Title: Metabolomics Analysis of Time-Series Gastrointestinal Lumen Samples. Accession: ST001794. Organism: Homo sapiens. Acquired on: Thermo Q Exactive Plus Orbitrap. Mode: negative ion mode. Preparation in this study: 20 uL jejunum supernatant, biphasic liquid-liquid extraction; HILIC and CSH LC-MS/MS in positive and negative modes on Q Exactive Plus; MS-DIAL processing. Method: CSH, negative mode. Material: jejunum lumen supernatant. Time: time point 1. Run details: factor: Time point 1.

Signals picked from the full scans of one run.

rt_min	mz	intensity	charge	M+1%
10.31	256.2354	1.9e5	-	-
10.31	382.9550	5.7e4	-	-
10.31	322.9475	1.8e5	-	-
10.31	212.0516	1.7e5	-	-
10.31	286.9110	1.6e5	-	-
10.31	157.0143	6.1e4	-	-
10.32	141.0218	2.2e5	-	-
10.32	213.0202	1.7e5	-	-
10.32	302.9679	1.2e5	-	-
10.33	213.0891	1.9e5	-	-
10.33	405.3027	1.1e5	-	-
10.33	434.3370	2.4e5	-	-
10.33	201.0243	1.8e5	-	-
10.33	213.1359	1.5e5	-	-
10.33	310.9012	1.4e5	-	-
10.33	400.9816	1.2e5	-	-
10.33	404.8963	1.2e5	-	-
10.34	115.9192	2.0e5	-	-
10.34	212.1067	1.6e5	-	-
10.34	373.0456	1.5e5	-	-
10.34	233.1540	7.8e4	-	-
10.35	213.0148	8.5e4	-	-
10.35	334.1058	7.1e4	-	-
10.35	394.2618	6.2e4	-	-
10.36	212.0436	1.3e5	-	-
10.36	173.1168	5.6e4	-	-
10.37	297.1521	1.3e5	-	-
10.37	218.9624	6.6e4	-	-
10.37	162.9666	6.1e4	-	-
10.37	292.8905	1.4e5	-	-
10.37	245.0669	7.4e4	-	-
10.38	226.0897	1.9e5	-	-
10.38	497.0007	1.4e5	-	-
10.38	233.9231	1.3e5	-	-
10.38	306.9547	7.3e4	-	-
10.39	135.0343	2.4e5	-	-
10.39	173.9561	1.9e5	-	-
10.39	359.9975	1.3e5	-	-
10.39	220.9948	1.3e5	-	-
10.39	198.9743	5.6e4	-	-
10.40	300.9112	1.3e5	-	-
10.40	416.9524	7.2e4	-	-
10.41	215.0670	7.6e4	-	-
10.41	220.9592	6.2e4	-	-
10.42	330.9139	5.6e4	-	-
10.43	116.9709	3.5e5	-	-
10.43	344.9293	2.4e5	-	-
10.43	269.0876	1.8e5	-	-
10.43	394.2618	5.7e4	-	-
10.44	379.2679	2.2e5	-	-
10.44	211.2270	2.2e5	-	-
10.44	212.9258	2.2e5	-	-
10.44	213.1335	1.7e5	-	-
10.44	356.2796	7.2e4	-	-
10.44	214.1265	7.0e4	-	-
10.44	434.9797	7.0e4	-	-
10.45	468.9689	8.0e4	-	-
10.45	141.0460	2.6e5	-	-
10.45	141.0220	1.9e5	-	-
10.45	370.8674	7.7e4	-	-
10.46	314.9269	2.7e5	-	-
10.46	240.9445	1.8e5	-	-
10.46	227.2007	1.3e5	-	-
10.46	142.0218	6.8e4	-	-
10.46	374.8936	6.1e4	-	-
10.47	213.0217	1.6e5	-	-
10.47	363.2561	1.3e5	-	-
10.47	145.0855	5.6e4	-	-
10.48	140.9854	2.9e5	-	-
10.48	135.0343	2.7e5	-	-
10.48	185.0458	1.3e5	-	-
10.48	215.0812	1.3e5	-	-
10.48	300.1252	7.4e4	-	-
10.48	266.9623	1.6e5	-	-
10.48	332.9945	1.3e5	-	-
10.48	252.9463	5.8e4	-	-
10.49	482.9847	1.9e5	-	-
10.49	306.9548	1.4e5	-	-
10.49	892.6801	7.4e4	-	-
10.49	455.2483	7.3e4	-	-
10.49	246.9801	7.3e4	-	-
10.49	400.9812	7.0e4	-	-
10.49	551.0313	6.5e4	-	-
10.49	116.0239	6.0e4	-	-
10.50	118.0283	2.1e5	-	-
10.51	141.0089	2.1e5	-	-
10.51	256.9560	6.4e4	-	-
10.51	121.0279	2.1e5	-	-
10.51	115.9192	1.9e5	-	-
10.51	199.1693	1.4e5	-	-
10.52	157.0104	1.3e5	-	-
10.52	463.0110	1.3e5	-	-
10.52	138.0181	7.8e4	-	-
10.52	705.5513	6.9e4	-	-
10.53	254.9600	4.7e5	-	-
10.53	224.0222	1.9e5	-	-
10.53	508.9352	1.5e5	-	-
10.53	213.1355	1.5e5	-	-
10.53	160.9723	7.2e4	-	-
10.53	418.9114	6.3e4	-	-
